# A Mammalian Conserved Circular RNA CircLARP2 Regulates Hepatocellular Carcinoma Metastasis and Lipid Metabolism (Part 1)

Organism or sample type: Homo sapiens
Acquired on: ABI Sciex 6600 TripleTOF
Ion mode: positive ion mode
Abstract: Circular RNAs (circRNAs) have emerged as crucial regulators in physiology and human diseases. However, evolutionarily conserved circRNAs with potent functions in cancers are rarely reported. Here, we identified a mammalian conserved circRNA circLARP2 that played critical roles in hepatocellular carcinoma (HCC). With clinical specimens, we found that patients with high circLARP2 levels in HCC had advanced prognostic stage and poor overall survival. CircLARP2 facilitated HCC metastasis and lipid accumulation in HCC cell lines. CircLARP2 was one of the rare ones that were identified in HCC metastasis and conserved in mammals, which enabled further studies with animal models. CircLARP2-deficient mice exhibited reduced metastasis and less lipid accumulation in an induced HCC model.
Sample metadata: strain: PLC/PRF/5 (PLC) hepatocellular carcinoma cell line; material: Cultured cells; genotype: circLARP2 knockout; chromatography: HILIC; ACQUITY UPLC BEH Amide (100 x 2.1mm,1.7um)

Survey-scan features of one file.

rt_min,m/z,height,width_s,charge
6.30,363.090,2.4e3,7,-
6.30,612.183,2.3e3,4,-
6.31,271.034,2.1e4,6,1
6.31,288.225,4.9e3,6,-
6.31,284.079,3.7e3,13,-
6.31,287.007,3.7e3,5,-
6.31,386.200,3.3e3,3,-
6.31,1107.599,2.9e3,5,-
6.31,261.145,2.4e3,7,-
6.32,333.104,9.9e3,5,-
6.32,809.396,5.6e3,5,3
6.32,278.104,5.1e3,3,-
6.32,304.161,4.5e3,5,-
6.32,471.160,4.0e3,5,-
6.32,724.223,3.9e3,4,-
6.32,247.163,3.2e3,5,-
6.32,336.086,3.1e3,4,-
6.32,295.148,2.6e3,7,-
6.32,301.149,2.3e3,5,-
6.33,434.125,7.4e3,5,1
6.33,279.229,6.4e3,12,-
6.33,632.151,5.9e3,7,-
6.33,607.560,5.0e3,3,-
6.33,407.108,4.7e3,7,-
6.33,385.127,4.6e3,8,-
6.33,162.074,4.5e3,3,-
6.33,211.144,4.3e3,8,-
6.33,459.276,3.2e3,3,-
6.33,261.141,2.5e3,4,-
6.33,227.046,2.5e3,5,-
6.33,696.851,2.3e3,4,-
6.34,375.195,1.3e4,4,-
6.34,802.406,5.9e3,8,3
6.34,225.034,5.5e3,6,-
6.34,802.077,5.3e3,8,3
6.34,262.127,4.5e3,5,-
6.34,248.064,4.4e3,5,-
6.34,658.346,3.4e3,4,2
6.34,274.184,2.8e3,8,-
6.34,371.190,2.7e3,5,-
6.34,480.260,2.7e3,9,-
6.34,531.325,2.6e3,5,-
6.35,477.168,1.1e4,4,-
6.35,341.100,7.7e3,4,-
6.35,824.053,6.9e3,3,3
6.35,338.093,6.8e3,6,1
6.35,236.991,6.6e3,7,-
6.35,269.108,5.8e3,9,-
6.35,262.129,5.5e3,6,-
6.35,182.080,5.1e3,6,-
6.35,72.080,4.3e3,57,-
6.35,669.338,3.9e3,4,-
6.35,817.064,3.8e3,8,1
6.35,363.080,3.4e3,6,-
6.35,118.085,3.3e3,22,-
6.35,602.059,3.2e3,4,-
6.35,829.717,2.8e3,3,-
6.35,646.834,2.6e3,8,-
6.35,918.102,2.5e3,3,-
6.35,111.091,2.3e3,22,-
6.37,383.114,1.4e4,5,1
6.37,159.075,1.1e4,10,-
6.37,244.128,8.5e3,5,-
6.37,269.112,5.6e3,6,-
6.37,601.811,2.9e3,6,2
6.37,370.070,2.6e3,4,-
6.37,473.120,2.4e3,4,-
6.38,457.142,1.1e4,6,-
6.38,403.060,9.1e3,3,1
6.38,176.102,5.4e3,10,-
6.38,220.067,4.7e3,4,-
6.38,390.047,3.4e3,6,-
6.38,392.050,3.4e3,3,-
6.38,458.139,3.2e3,3,-
6.38,219.024,3.0e3,5,-
6.38,702.343,2.9e3,3,1
6.38,158.167,2.8e3,7,-
6.38,227.114,2.7e3,10,-
6.38,541.172,2.5e3,3,-
6.38,422.105,2.4e3,3,-
6.38,468.251,2.4e3,4,-
6.38,279.036,2.3e3,5,-
6.39,192.073,1.7e4,6,-
6.39,389.046,1.4e4,4,1
6.39,533.101,1.1e4,4,-
6.39,403.064,7.9e3,4,1
6.39,405.022,2.7e3,5,-
6.39,1155.537,2.6e3,5,2
6.39,437.077,2.4e3,3,-
6.40,343.161,1.0e4,7,1
6.40,446.269,6.8e3,7,1
6.40,674.115,4.1e3,6,-
6.40,317.183,2.9e3,7,-
6.40,291.974,2.8e3,8,-
6.40,125.089,2.7e3,12,-
6.40,628.076,2.4e3,8,-
6.42,343.158,1.3e4,5,1
6.42,754.166,1.1e4,6,1
6.42,991.199,6.3e3,6,1
6.42,742.085,3.9e3,4,-
6.42,109.075,3.7e3,14,-
6.42,495.144,3.3e3,5,-
6.42,371.238,3.2e3,8,-
6.42,615.583,2.9e3,3,-
6.42,770.141,2.8e3,7,-
6.42,206.054,2.7e3,57,-
6.42,246.144,2.4e3,3,-
6.42,252.095,2.3e3,4,-
6.43,475.080,1.8e4,4,1
6.43,431.117,1.5e4,4,1
6.43,513.036,1.4e4,5,1
6.43,712.117,1.2e4,3,-
6.43,275.998,1.1e4,6,-
6.43,453.099,1.1e4,4,1
6.43,176.992,1.0e4,5,-
6.43,965.118,1.0e4,4,-
6.43,949.150,6.4e3,3,-
6.43,728.087,4.8e3,4,-
6.43,1003.084,4.6e3,5,1
6.43,766.047,4.1e3,6,1
6.43,690.136,3.6e3,4,-
6.43,98.983,3.6e3,5,-
6.43,62.060,3.6e3,5,-
6.43,731.090,3.4e3,3,-
6.43,315.164,3.1e3,5,-
6.43,449.034,3.0e3,5,-
6.43,173.019,2.9e3,6,-
6.43,1150.299,2.7e3,4,-
6.43,491.055,2.4e3,4,-
6.44,367.065,1.5e4,11,1
6.44,617.261,9.2e3,3,1
6.44,702.907,2.4e3,5,2
6.45,341.145,2.0e4,6,1
6.45,385.126,4.0e3,21,-
6.45,242.062,2.6e3,5,-
6.46,354.127,1.6e4,5,-
6.46,332.146,1.5e4,5,1
6.46,227.033,2.6e3,4,-
6.48,410.023,3.3e3,5,-
6.48,370.101,3.2e3,5,1
6.48,668.106,2.7e3,3,-
6.48,343.122,2.6e3,8,-
6.49,340.062,4.2e3,5,-
6.49,696.858,4.1e3,18,-
6.49,416.223,2.5e3,5,-
6.50,658.067,9.2e3,5,1
6.50,298.062,3.6e3,5,-
6.52,132.076,5.0e3,54,-
6.52,680.046,3.8e3,4,1
6.53,697.357,3.7e3,22,1
6.53,405.145,3.6e3,6,-
6.54,276.143,7.2e3,3,-
6.54,200.040,5.1e3,10,-
6.54,383.163,3.2e3,5,-
6.55,216.013,2.7e3,7,-
6.57,367.117,7.8e3,5,-
6.57,401.212,7.6e3,6,1
6.57,383.092,5.1e3,4,-
6.57,439.141,2.4e3,5,-
6.60,172.059,1.3e4,4,-
6.60,176.092,1.3e4,4,1
6.60,265.085,1.2e4,6,1
6.60,234.033,5.0e3,4,-
6.60,287.065,2.9e3,8,-
6.60,228.025,2.5e3,4,-
6.61,701.865,3.2e3,5,2
6.62,602.540,4.0e3,5,-
6.62,602.291,3.8e3,7,2
6.62,294.046,2.4e3,9,-
6.62,464.159,2.3e3,6,-
6.62,607.786,2.3e3,6,2
6.63,602.047,2.9e3,9,-
6.65,192.024,8.2e3,9,-
6.65,442.176,3.5e3,6,-
6.65,420.195,3.4e3,7,-
6.65,194.032,2.9e3,12,-
6.65,383.038,2.7e3,3,-
6.65,626.357,2.5e3,10,1
6.65,458.150,2.3e3,6,-
6.66,399.143,1.3e4,39,-
6.66,802.385,9.7e3,11,3
6.66,583.341,8.8e3,7,1
6.66,345.124,5.5e3,6,1
6.66,256.093,5.1e3,5,-
6.66,292.176,4.7e3,6,2
6.66,479.173,2.8e3,4,-
6.66,169.070,2.7e3,7,-
6.66,333.059,2.6e3,7,-
6.66,314.086,2.3e3,10,-
6.67,175.118,2.0e4,38,-
6.67,93.044,1.6e4,7,1
6.67,95.060,1.0e4,7,1
6.67,596.073,6.7e3,5,1
6.67,213.098,5.3e3,7,-
6.67,170.042,4.5e3,6,-
6.67,588.188,4.3e3,4,1
6.67,152.031,3.9e3,7,-
6.67,81.044,3.8e3,10,-
6.67,131.032,3.7e3,5,-
6.67,685.279,3.7e3,20,1
6.67,276.165,3.6e3,7,-
6.67,155.598,3.6e3,7,-
6.67,246.080,3.6e3,8,-
6.67,82.052,3.2e3,9,-
6.67,250.092,2.9e3,15,-
6.67,331.206,2.6e3,7,-
6.67,361.101,2.6e3,8,-
6.67,186.097,2.6e3,8,-
6.67,447.168,2.5e3,3,-
6.67,382.076,2.4e3,8,-
6.68,329.144,1.2e4,8,1
6.68,377.200,1.1e4,4,-
6.68,480.261,7.4e3,11,-
6.68,419.113,6.5e3,5,-
6.68,234.096,5.3e3,12,-
6.68,403.224,4.0e3,4,1
6.68,304.098,2.8e3,13,-
6.68,131.034,2.7e3,7,-
6.68,439.027,2.5e3,4,-
6.68,147.606,2.5e3,4,-
6.68,343.235,2.5e3,5,-
6.68,85.028,2.3e3,5,-
6.68,260.117,2.3e3,9,-
6.70,158.044,1.3e4,4,1
6.70,176.054,1.2e4,4,-
6.70,220.017,1.0e4,4,-
6.70,391.191,9.5e3,4,1
6.70,373.207,5.7e3,4,1
6.70,111.055,4.8e3,63,-
6.70,88.039,4.6e3,4,-
6.70,116.033,3.4e3,5,-
6.70,235.993,3.2e3,4,-
6.70,367.195,2.6e3,6,-
6.70,222.026,2.6e3,12,-
6.70,400.144,2.4e3,40,-
6.71,266.122,1.6e4,6,1
6.71,242.075,6.7e3,5,1
6.71,417.045,4.0e3,4,-
6.71,252.106,3.5e3,10,-
6.71,233.113,3.1e3,4,-
6.71,299.083,2.5e3,4,-
6.71,845.494,2.5e3,7,1
6.71,312.116,2.4e3,6,-
6.71,277.040,2.4e3,3,-
6.72,445.132,1.3e4,4,1
6.72,233.076,7.9e3,4,-
6.72,458.232,7.4e3,5,1
6.72,248.112,6.5e3,7,-
6.72,603.243,5.2e3,4,-
6.72,407.176,4.3e3,4,-
6.72,608.311,3.0e3,5,-
6.72,769.701,2.9e3,4,-
6.72,481.265,2.5e3,12,-
6.73,417.204,1.1e4,5,1
6.73,313.112,6.4e3,4,1
6.73,949.426,3.1e3,4,1
6.73,129.101,2.9e3,8,-
6.74,387.151,1.7e4,5,1
6.74,786.161,1.1e4,4,1
6.74,808.143,5.0e3,4,1
6.74,361.057,3.2e3,3,-
6.76,417.210,8.0e3,7,-
6.76,263.087,7.7e3,4,-
6.76,262.127,6.6e3,6,-
6.76,276.142,4.7e3,7,-
6.76,348.071,4.7e3,4,-
6.76,439.098,3.6e3,4,1
6.77,285.068,8.5e3,5,1
6.77,355.152,3.7e3,35,1
6.77,610.329,3.0e3,17,3
6.78,333.176,7.6e3,7,1
6.78,367.121,3.8e3,7,-
6.79,791.361,4.2e3,9,1
6.79,265.111,3.0e3,14,-
6.79,245.075,2.7e3,8,-
6.79,609.207,2.5e3,5,1
6.79,337.088,2.4e3,4,-
6.79,474.251,2.3e3,7,-
6.81,574.093,4.3e3,5,1
6.81,657.076,3.4e3,5,1
6.81,366.132,2.7e3,6,-
6.82,635.099,1.5e4,4,1
6.82,667.127,9.3e3,7,1
6.82,649.104,8.3e3,4,1
6.82,710.092,4.5e3,5,1
6.83,688.112,1.5e4,4,1
6.83,325.055,1.0e4,5,2
6.83,333.569,9.7e3,4,2
6.84,149.021,2.4e3,5,-
6.84,552.185,2.4e3,5,-
6.86,459.164,5.2e3,3,1
6.86,430.227,5.1e3,6,1
6.86,233.112,4.0e3,4,-
6.86,452.207,3.6e3,5,-
6.86,475.141,2.4e3,4,-
6.87,241.079,1.5e4,6,1
6.87,171.077,1.1e4,4,-
6.87,326.095,1.0e4,4,-
6.87,116.070,6.3e3,7,-
6.87,98.060,3.9e3,5,-
6.87,90.054,3.3e3,6,-
6.87,257.052,2.7e3,6,-
6.87,468.182,2.3e3,6,-
6.88,144.065,1.9e4,5,1
6.88,202.069,7.3e3,6,-
6.88,263.061,2.9e3,5,-
6.90,374.213,4.7e3,5,-
6.90,385.167,2.7e3,5,-
6.90,401.142,2.5e3,6,-
6.90,375.222,2.4e3,8,-
6.90,693.663,2.3e3,12,1
6.91,363.186,9.5e3,5,1
6.91,249.094,9.3e3,5,-
6.91,265.069,7.9e3,7,1
6.91,201.015,6.4e3,15,-
6.91,636.082,5.4e3,4,1
6.91,222.996,4.7e3,14,-
6.91,201.085,4.1e3,4,-
6.92,188.175,9.7e3,62,-
6.92,210.086,4.4e3,8,-
6.92,171.095,3.0e3,26,-
6.92,250.095,2.9e3,6,1
6.94,415.143,9.1e3,4,1
6.94,393.028,7.2e3,5,-
6.94,612.070,4.7e3,4,-
6.94,431.114,4.3e3,4,-
6.94,399.036,3.6e3,5,-
6.94,276.166,2.9e3,8,-
6.94,693.331,2.3e3,18,-
6.95,347.083,7.0e3,15,1
6.95,260.172,3.6e3,15,-
6.95,98.983,3.0e3,22,-
6.95,310.111,2.4e3,11,-
6.95,695.343,2.4e3,7,1
6.96,348.176,4.8e3,6,2
6.96,527.153,4.3e3,7,1
6.96,770.905,3.2e3,8,2
6.96,262.150,2.8e3,16,-
6.97,331.110,9.6e3,14,1
6.97,389.176,7.0e3,5,1
6.97,261.144,6.0e3,5,-
6.97,274.068,4.0e3,9,-
6.99,309.127,3.9e3,14,-
6.99,439.141,2.8e3,5,1
6.99,292.103,2.3e3,15,-
7.01,106.049,2.5e3,7,-
7.03,260.055,9.5e3,7,-
7.03,231.096,8.2e3,7,-
7.03,120.065,5.9e3,8,-
7.03,282.034,5.7e3,6,-
7.03,447.216,3.5e3,5,1
7.03,417.267,2.9e3,6,-
7.03,242.040,2.8e3,6,-
7.03,310.176,2.8e3,7,1
7.03,173.020,2.3e3,6,-
7.04,271.089,8.0e3,6,-
7.04,445.151,5.7e3,4,1
7.04,486.178,5.4e3,5,1
7.04,423.168,2.9e3,6,1
7.05,652.079,9.1e3,3,1
7.05,246.156,5.8e3,20,-
7.05,674.059,2.7e3,4,-
7.07,666.997,4.4e3,14,3
7.07,717.869,4.2e3,10,2
7.07,495.177,3.0e3,5,-
7.07,308.093,2.7e3,9,-
7.08,187.071,6.0e3,4,-
7.08,555.309,2.7e3,8,-
7.09,227.063,1.6e4,6,1
7.09,130.049,1.1e4,8,1
7.09,188.055,7.4e3,7,1
7.09,361.170,5.9e3,4,-
7.09,306.128,5.8e3,8,1
7.09,243.036,3.7e3,6,-
7.09,359.202,3.5e3,19,-
7.09,328.110,2.9e3,10,-
7.09,624.281,2.3e3,22,2
7.11,546.199,4.0e3,7,1
7.11,513.128,3.8e3,6,-
7.11,373.217,3.4e3,13,-
7.11,142.049,3.0e3,7,-
7.11,674.321,2.8e3,19,3
7.12,267.095,3.2e3,4,-
7.15,575.213,8.1e3,5,1
7.16,329.191,5.1e3,11,1
7.16,289.004,3.8e3,9,-
7.16,403.190,2.8e3,6,-
7.17,560.076,6.7e3,4,1
7.17,318.177,4.8e3,22,1
7.17,502.174,4.6e3,3,-
7.17,355.153,2.4e3,21,-
7.19,267.024,1.4e4,10,1
7.19,761.191,5.9e3,6,1
7.19,381.100,3.1e3,4,-
7.19,429.157,3.0e3,5,-
7.19,783.173,2.8e3,4,-
7.19,645.349,2.7e3,7,-
7.19,412.110,2.6e3,3,-
7.19,336.005,2.4e3,6,-
7.20,472.162,9.4e3,4,1
